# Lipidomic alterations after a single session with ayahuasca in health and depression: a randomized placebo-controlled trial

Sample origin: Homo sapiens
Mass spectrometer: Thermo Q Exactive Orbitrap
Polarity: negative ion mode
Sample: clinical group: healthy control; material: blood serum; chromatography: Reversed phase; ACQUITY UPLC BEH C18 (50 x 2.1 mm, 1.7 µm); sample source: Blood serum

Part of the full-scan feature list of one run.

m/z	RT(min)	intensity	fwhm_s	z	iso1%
276.9430	8.09	1.3e5	34	-	-
472.2868	8.09	1.2e5	6	-	-
381.0333	8.09	1.2e5	24	-	-
341.1966	8.09	1.0e5	11	-	-
418.9136	8.09	8.8e4	16	-	-
449.0990	8.10	1.5e5	12	-	-
487.2105	8.10	1.2e5	3	-	-
141.0245	8.10	1.2e5	14	-	-
187.1341	8.10	1.1e5	9	-	-
343.1762	8.10	1.1e5	24	-	-
214.1896	8.10	8.7e4	7	-	-
285.1346	8.10	8.2e4	6	-	-
684.5976	8.11	3.8e5	49	-	-
659.5501	8.11	3.4e5	19	1	53
468.2471	8.11	2.6e5	13	-	-
567.2247	8.11	2.5e5	44	-	-
817.5796	8.11	2.5e5	10	-	-
818.5900	8.11	2.4e5	4	-	-
846.6149	8.11	2.0e5	53	-	-
445.2682	8.11	1.5e5	7	-	-
681.5786	8.11	1.4e5	11	-	-
298.1565	8.11	1.4e5	14	-	-
397.3315	8.11	1.3e5	15	-	-
415.2337	8.11	1.3e5	14	-	-
299.1867	8.11	1.3e5	16	-	-
217.1082	8.11	1.2e5	29	-	-
431.2285	8.11	1.2e5	7	-	-
565.2677	8.11	1.2e5	6	-	-
625.2371	8.11	1.1e5	25	-	-
557.3000	8.11	1.0e5	5	-	-
283.1914	8.11	9.6e4	7	-	-
440.2508	8.11	8.9e4	16	-	-
465.5684	8.12	2.5e5	5	-	-
300.0812	8.12	1.5e5	30	-	-
248.0801	8.12	1.5e5	31	-	-
257.1397	8.12	1.4e5	22	-	-
216.0044	8.12	1.4e5	23	-	-
159.1026	8.12	8.7e4	7	-	-
217.0133	8.13	2.3e5	11	-	-
351.2207	8.13	1.7e5	34	-	-
131.0713	8.13	1.2e5	28	-	-
141.0921	8.13	1.2e5	33	-	-
317.1968	8.13	1.0e5	19	-	-
186.1136	8.13	9.9e4	14	-	-
255.9489	8.13	8.8e4	12	-	-
273.1346	8.15	1.5e5	31	-	-
182.9886	8.15	1.4e5	21	-	-
375.1666	8.15	1.2e5	29	-	-
171.0663	8.15	9.0e4	11	-	-
142.0122	8.15	7.5e4	4	-	-
140.9719	8.16	1.5e5	31	-	-
112.0016	8.16	1.2e5	33	-	-
259.1553	8.16	1.1e5	27	-	-
270.8989	8.16	8.6e4	12	-	-
285.2075	8.16	8.5e4	4	-	-
297.2802	8.17	2.8e5	77	-	-
200.1738	8.17	1.5e5	15	-	-
377.0035	8.17	1.5e5	28	-	-
252.9787	8.17	1.3e5	10	-	-
382.0125	8.17	1.2e5	11	-	-
747.5661	8.17	9.8e4	4	-	-
325.2388	8.17	8.1e4	8	-	-
868.6078	8.18	1.7e5	21	-	-
271.2283	8.18	1.4e5	30	-	-
390.2955	8.18	1.1e5	6	-	-
405.2137	8.18	9.5e4	8	-	-
517.2799	8.18	9.0e4	4	-	-
313.1303	8.18	8.6e4	5	-	-
345.1923	8.18	8.3e4	5	-	-
251.1484	8.18	8.2e4	11	-	-
319.0339	8.20	1.3e5	13	-	-
549.2594	8.20	1.3e5	13	-	-
202.0297	8.21	1.8e5	14	-	-
369.3013	8.21	1.6e5	32	-	-
157.0506	8.21	1.2e5	10	-	-
641.2613	8.21	1.1e5	13	-	-
141.0533	8.21	1.1e5	17	-	-
225.1134	8.21	9.4e4	4	-	-
298.2468	8.21	9.1e4	6	-	-
376.2966	8.21	8.4e4	5	-	-
465.5827	8.22	2.0e5	13	-	-
140.9731	8.22	1.5e5	7	-	-
690.3381	8.22	1.4e5	10	-	-
257.1033	8.22	1.3e5	7	-	-
127.0400	8.22	1.2e5	10	-	-
243.1603	8.22	1.2e5	21	-	-
163.0765	8.22	8.8e4	6	-	-
465.4307	8.23	3.8e5	32	-	-
563.2752	8.23	1.9e5	13	-	-
449.0991	8.23	1.4e5	15	-	-
141.0245	8.23	1.3e5	5	-	-
192.1395	8.23	1.2e5	27	-	-
215.1652	8.23	1.1e5	10	-	-
429.2120	8.23	1.0e5	4	-	-
487.2096	8.23	9.6e4	4	-	-
460.3305	8.23	9.0e4	4	-	-
381.3376	8.25	3.3e5	26	-	-
445.2676	8.25	2.1e5	7	-	-
365.0319	8.25	1.5e5	23	-	-
445.2430	8.25	1.4e5	17	-	-
203.0293	8.26	1.5e5	20	-	-
178.1238	8.26	1.4e5	28	-	-
200.9451	8.26	1.4e5	8	-	-
378.0596	8.26	1.2e5	5	-	-
122.0329	8.26	1.2e5	35	-	-
393.1710	8.26	9.7e4	11	-	-
126.9872	8.26	8.4e4	5	-	-
438.2782	8.27	2.0e5	7	-	-
485.2138	8.27	1.5e5	5	-	-
361.1869	8.27	1.3e5	11	-	-
229.1445	8.27	1.0e5	12	-	-
314.9166	8.27	7.0e4	5	-	-
789.6130	8.28	2.3e5	66	-	-
509.3511	8.28	2.0e5	9	-	-
173.0818	8.28	1.3e5	15	-	-
543.3211	8.28	1.3e5	21	-	-
604.2523	8.28	1.3e5	7	-	-
431.2283	8.28	1.2e5	6	-	-
415.1977	8.28	1.2e5	21	-	-
687.5410	8.28	1.1e5	10	-	-
283.1917	8.29	1.4e5	21	-	-
209.9343	8.29	1.3e5	10	-	-
178.0955	8.29	1.2e5	39	-	-
565.3792	8.29	1.2e5	5	-	-
354.0141	8.29	1.0e5	16	-	-
225.1498	8.29	8.9e4	7	-	-
403.1966	8.31	1.3e5	25	-	-
343.1759	8.31	1.1e5	11	-	-
255.1241	8.31	1.1e5	42	-	-
173.0456	8.31	1.1e5	5	-	-
478.9329	8.31	9.7e4	8	-	-
790.6164	8.32	1.2e5	39	-	-
387.2033	8.32	1.1e5	34	-	-
394.9812	8.32	9.3e4	6	-	-
339.3268	8.33	2.2e5	50	-	-
301.0777	8.33	1.1e5	11	-	-
141.0113	8.35	2.8e5	32	-	-
465.5660	8.35	2.5e5	5	-	-
841.5786	8.35	2.2e5	25	-	-
162.0197	8.35	1.7e5	26	-	-
285.2073	8.35	1.4e5	12	-	-
183.0330	8.35	1.3e5	32	-	-
271.1190	8.35	1.3e5	8	-	-
465.4104	8.35	1.2e5	5	-	-
187.0976	8.37	2.2e5	19	-	-
331.1398	8.37	2.1e5	47	-	-
387.3299	8.37	1.7e5	10	-	-
466.4338	8.37	1.6e5	15	-	-
592.3216	8.37	1.5e5	10	-	-
298.1566	8.37	1.0e5	4	-	-
465.0407	8.38	4.0e5	5	1	38
522.2389	8.38	2.5e5	9	-	-
253.2175	8.38	2.4e5	30	-	-
379.2522	8.38	2.4e5	66	-	-
492.2471	8.38	2.3e5	32	-	-
445.2689	8.38	1.8e5	5	-	-
300.2628	8.38	1.6e5	18	-	-
330.8929	8.38	1.6e5	20	-	-
621.2987	8.38	1.5e5	18	-	-
331.1764	8.38	1.4e5	4	-	-
495.3178	8.38	1.3e5	8	-	-
259.1191	8.38	1.3e5	17	-	-
187.1341	8.38	1.2e5	10	-	-
159.1027	8.38	1.1e5	3	-	-
202.9969	8.38	1.0e5	13	-	-
127.0401	8.39	1.4e5	15	-	-
280.2364	8.39	1.3e5	37	-	-
200.1739	8.39	1.2e5	6	-	-
433.2080	8.39	1.0e5	7	-	-
242.2208	8.40	2.8e5	38	-	-
221.0667	8.40	1.4e5	17	-	-
227.1292	8.40	1.3e5	21	-	-
245.9971	8.40	1.2e5	14	-	-
717.4627	8.42	2.2e5	27	-	-
401.2186	8.42	1.7e5	21	-	-
141.0610	8.42	1.7e5	21	-	-
276.9431	8.42	1.4e5	8	-	-
225.1132	8.42	1.1e5	4	-	-
311.2957	8.43	3.8e5	41	-	-
463.2934	8.43	2.2e5	28	-	-
257.2399	8.43	1.9e5	6	-	-
640.2653	8.43	1.7e5	6	-	-
217.0894	8.43	1.5e5	18	-	-
302.9988	8.43	1.4e5	6	-	-
390.9144	8.43	1.3e5	20	-	-
391.3158	8.44	3.2e5	12	-	-
775.6127	8.44	2.4e5	11	-	-
597.2180	8.44	2.1e5	17	-	-
818.5898	8.44	2.0e5	17	-	-
203.0297	8.44	2.0e5	10	-	-
855.5923	8.44	1.8e5	17	-	-
394.9812	8.44	1.1e5	6	-	-
414.8869	8.45	2.0e5	63	-	-
336.9100	8.45	1.6e5	54	-	-
287.0447	8.45	1.3e5	10	-	-
431.2280	8.45	1.3e5	6	-	-
113.0609	8.45	1.2e5	11	-	-
148.9701	8.45	1.2e5	11	-	-
118.0412	8.45	9.4e4	4	-	-
141.0115	8.46	2.9e5	15	-	-
141.0243	8.46	2.0e5	6	-	-
248.0800	8.46	1.7e5	16	-	-
586.3338	8.46	1.6e5	14	-	-
375.2030	8.46	1.2e5	12	-	-
475.2537	8.46	1.1e5	4	-	-
112.0016	8.46	8.6e4	4	-	-
407.2651	8.48	3.1e5	25	-	-
194.9887	8.48	1.4e5	7	-	-
291.0079	8.48	1.3e5	15	-	-
200.9451	8.48	1.2e5	4	-	-
216.0045	8.49	1.7e5	6	-	-
408.2861	8.49	1.2e5	7	-	-
149.0094	8.49	1.2e5	7	-	-
337.2362	8.50	3.1e5	37	-	-
357.1920	8.50	2.2e5	15	-	-
647.5111	8.50	2.1e5	12	-	-
793.5683	8.50	1.9e5	45	-	-
537.4878	8.50	1.8e5	23	-	-
593.5155	8.50	1.6e5	5	-	-
217.1081	8.50	1.6e5	15	-	-
256.9460	8.50	9.0e4	6	-	-
465.3613	8.51	2.6e5	18	-	-
282.2523	8.51	2.0e5	41	-	-
267.2331	8.51	1.8e5	40	-	-
243.1239	8.51	1.8e5	22	-	-
271.1189	8.51	1.7e5	5	-	-
201.0770	8.51	1.4e5	45	-	-
306.0268	8.51	1.1e5	4	-	-
141.0111	8.52	3.2e5	7	-	-
417.3410	8.52	3.1e5	46	-	-
317.1606	8.52	2.3e5	31	-	-
676.2924	8.52	2.2e5	7	-	-
411.3484	8.52	1.9e5	33	-	-
687.5422	8.52	1.8e5	16	-	-
343.1760	8.52	1.4e5	7	-	-
548.2974	8.52	1.4e5	7	-	-
396.9839	8.52	1.4e5	7	-	-
203.9827	8.52	1.3e5	7	-	-
377.0036	8.54	1.9e5	7	-	-
389.1824	8.54	1.3e5	8	-	-
145.0869	8.54	1.2e5	7	-	-
126.9872	8.54	8.6e4	7	-	-
460.3307	8.55	2.0e5	27	-	-
203.0296	8.55	2.0e5	11	-	-
300.0810	8.55	1.9e5	19	-	-
567.2247	8.55	1.8e5	5	-	-
519.3486	8.55	1.7e5	9	-	-
532.2867	8.55	1.7e5	13	-	-
390.2953	8.55	1.5e5	15	-	-
345.1557	8.55	1.2e5	4	-	-
465.5810	8.56	3.9e5	9	-	-
217.0138	8.56	3.1e5	25	-	-
690.3382	8.56	2.4e5	22	-	-
387.2032	8.56	2.2e5	42	-	-
466.3541	8.56	1.9e5	4	-	-
183.0331	8.56	1.9e5	6	-	-
271.2283	8.56	1.8e5	17	-	-
358.9456	8.56	1.7e5	12	-	-
543.3216	8.56	1.4e5	14	-	-
351.2205	8.56	1.4e5	7	-	-
364.9857	8.56	1.3e5	10	-	-
301.0107	8.57	1.7e5	20	-	-
178.0954	8.57	1.6e5	9	-	-
418.9139	8.57	1.5e5	12	-	-
243.1601	8.57	1.5e5	4	-	-
476.9859	8.57	1.3e5	5	-	-
391.2903	8.57	1.1e5	7	-	-
401.2187	8.59	2.0e5	12	-	-
415.2333	8.59	2.0e5	11	-	-
270.2523	8.59	1.7e5	18	-	-
192.1395	8.59	1.7e5	13	-	-
465.2346	8.59	1.6e5	6	-	-
363.0427	8.59	1.5e5	4	-	-
461.2403	8.59	1.3e5	9	-	-
327.2540	8.59	1.3e5	22	-	-
178.1237	8.59	1.3e5	11	-	-
141.0921	8.59	1.2e5	8	-	-
403.1967	8.59	1.1e5	12	-	-
557.3052	8.60	2.8e5	6	-	-
463.3287	8.60	2.3e5	52	-	-
431.2281	8.60	1.9e5	25	-	-
291.0077	8.60	1.8e5	14	-	-
156.0049	8.60	1.4e5	6	-	-
495.4420	8.60	1.2e5	6	-	-
466.5847	8.60	1.2e5	5	-	-
126.9051	8.61	1.7e5	35	-	-
162.0197	8.61	1.4e5	14	-	-
330.8929	8.61	1.4e5	6	-	-
276.9429	8.61	1.3e5	11	-	-
423.3843	8.62	3.0e5	30	-	-
445.2431	8.62	1.5e5	9	-	-
545.0153	8.62	1.3e5	11	-	-
315.1810	8.62	1.1e5	4	-	-
180.0667	8.63	2.0e5	8	-	-
375.2031	8.63	1.4e5	15	-	-
790.6157	8.63	1.3e5	10	-	-
137.0246	8.63	9.7e4	12	-	-
141.0112	8.65	3.1e5	10	-	-
173.1183	8.65	1.5e5	29	-	-
215.0100	8.66	2.3e5	66	-	-
434.9327	8.66	2.1e5	11	-	-
285.2708	8.66	2.1e5	48	-	-
196.9944	8.66	1.8e5	40	-	-
627.3409	8.66	1.6e5	5	-	-
168.0302	8.66	1.5e5	30	-	-
122.0329	8.66	1.4e5	8	-	-
629.3011	8.66	1.2e5	7	-	-
227.1290	8.66	1.2e5	9	-	-
134.8653	8.66	1.2e5	6	-	-
229.1445	8.66	1.1e5	7	-	-
687.5727	8.67	2.2e5	26	-	-
378.0593	8.67	1.8e5	20	-	-
300.2627	8.67	1.6e5	27	-	-
547.2959	8.68	3.3e5	4	-	-
412.8961	8.68	2.1e5	35	-	-
691.3401	8.68	2.1e5	12	-	-
446.2609	8.68	1.8e5	45	-	-
621.2615	8.68	1.7e5	7	-	-
364.9859	8.68	1.7e5	14	-	-
433.3166	8.68	1.6e5	20	-	-
215.1290	8.68	1.5e5	26	-	-
835.5367	8.68	1.5e5	4	-	-
839.5737	8.68	1.5e5	9	-	-
527.3232	8.68	1.3e5	7	-	-
548.3141	8.69	3.5e5	9	-	-
387.0261	8.69	3.4e5	37	-	-
855.5919	8.69	3.2e5	17	-	-
515.2815	8.69	2.5e5	36	-	-
517.2798	8.69	2.1e5	7	-	-
345.1558	8.69	1.8e5	7	-	-
192.1395	8.69	1.5e5	7	-	-
280.2363	8.69	1.4e5	17	-	-
549.2943	8.69	1.3e5	6	-	-
407.1866	8.69	1.3e5	6	-	-
264.9466	8.69	1.2e5	6	-	-
371.2082	8.69	1.1e5	3	-	-
525.3098	8.71	2.9e5	9	-	-
299.1500	8.71	1.5e5	57	-	-
418.3258	8.71	1.4e5	6	-	-
224.9929	8.71	1.2e5	11	-	-
466.0438	8.72	2.0e5	28	-	-
331.1763	8.72	2.0e5	14	-	-
414.8869	8.72	1.8e5	6	-	-
298.1567	8.72	1.5e5	19	-	-
393.1711	8.72	1.4e5	8	-	-
396.3479	8.73	2.0e5	5	-	-
814.5612	8.73	1.9e5	31	-	-
543.3211	8.73	1.7e5	12	-	-
664.3219	8.73	1.5e5	19	-	-
605.2514	8.73	1.2e5	7	-	-
229.1081	8.73	1.1e5	5	-	-
405.2134	8.73	1.0e5	7	-	-
731.4778	8.74	1.9e5	39	-	-
647.5117	8.74	1.7e5	12	-	-
509.3342	8.74	1.6e5	19	-	-
415.2332	8.74	1.5e5	31	-	-
209.9691	8.74	1.4e5	14	-	-
841.5793	8.74	1.1e5	6	-	-
186.1137	8.74	1.0e5	12	-	-
542.3008	8.76	2.9e5	32	-	-
778.5882	8.76	2.6e5	7	-	-
329.1606	8.76	2.0e5	33	-	-
567.2244	8.76	1.3e5	6	-	-
163.0401	8.76	1.2e5	13	-	-
545.2838	8.77	3.9e5	24	-	-
141.0113	8.77	2.5e5	6	-	-
228.2050	8.77	2.1e5	48	-	-
216.9176	8.77	1.9e5	68	-	-
354.0138	8.77	1.5e5	19	-	-
112.9824	8.77	1.5e5	17	-	-
495.4423	8.77	1.4e5	7	-	-
475.2539	8.77	1.4e5	7	-	-
484.2648	8.78	2.8e5	59	-	-
228.0455	8.78	2.7e5	15	-	-
217.0873	8.78	1.7e5	12	-	-
257.1033	8.78	1.6e5	16	-	-
217.0174	8.78	1.3e5	9	-	-
202.9970	8.78	1.3e5	6	-	-
830.5914	8.79	2.0e5	18	-	-
301.0777	8.79	1.6e5	5	-	-
363.0426	8.79	1.4e5	9	-	-
140.9723	8.80	1.8e5	55	-	-
495.3183	8.80	1.6e5	7	-	-
375.1664	8.80	1.5e5	9	-	-
131.0615	8.80	1.3e5	12	-	-
178.1238	8.80	1.0e5	9	-	-
116.3284	8.82	2.5e5	66	-	-
565.2673	8.82	1.9e5	7	-	-
642.2630	8.82	1.8e5	4	-	-
817.5793	8.82	1.8e5	16	-	-
827.5998	8.82	1.7e5	18	-	-
199.1340	8.82	1.6e5	16	-	-
158.9890	8.82	1.6e5	21	-	-
457.2448	8.82	1.6e5	7	-	-
200.9451	8.82	1.5e5	9	-	-
141.0625	8.82	1.4e5	12	-	-
227.1657	8.82	1.4e5	9	-	-
343.1761	8.82	1.4e5	9	-	-
141.0112	8.83	3.4e5	6	-	-
621.2083	8.83	2.2e5	30	-	-
